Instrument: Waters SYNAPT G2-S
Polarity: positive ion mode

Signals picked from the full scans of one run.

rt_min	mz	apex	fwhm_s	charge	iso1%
4.08	231.101	3.3e2	8	-	-
4.10	165.055	2.5e3	4	-	-
4.10	207.065	2.1e3	4	-	-
4.10	267.120	1.9e3	8	-	-
4.10	349.126	1.5e3	4	-	-
4.10	151.075	1.1e3	8	-	-
4.10	253.141	9.5e2	6	-	-
4.10	137.096	9.4e2	6	-	-
4.10	426.175	7.4e2	5	-	-
4.10	312.124	6.2e2	7	-	-
4.10	323.184	3.9e2	9	-	-
4.10	181.122	3.8e2	7	-	-
4.12	347.114	1.8e3	5	-	-
4.12	206.117	7.3e2	4	-	-
4.12	169.123	6.2e2	10	-	-
4.12	251.127	5.9e2	30	-	-
4.14	252.160	1.3e3	5	-	-
4.14	270.170	1.2e3	4	-	-
4.14	459.092	9.1e2	4	-	-
4.14	177.056	3.7e2	4	-	-
4.15	261.113	2.1e3	5	-	-
4.15	243.102	1.6e3	5	-	-
4.15	309.087	1.5e3	5	-	-
4.15	281.173	5.7e2	7	-	-
4.15	307.153	4.9e2	15	-	-
4.17	231.077	4.6e3	4	1	14
4.17	229.123	2.6e3	5	-	-
4.17	411.200	1.4e3	4	-	-
4.17	177.164	1.4e3	5	-	-
4.17	195.101	4.9e2	17	-	-
4.17	441.207	3.6e2	7	-	-
4.17	267.159	3.5e2	5	-	-
4.17	146.060	3.3e2	6	-	-
4.19	325.151	4.6e3	5	-	-
4.19	308.147	4.5e3	5	1	13
4.19	240.160	1.8e3	4	-	-
4.19	280.151	1.2e3	5	-	-
4.19	220.170	1.0e3	4	-	-
4.19	164.107	8.1e2	4	-	-
4.19	165.128	6.6e2	5	-	-
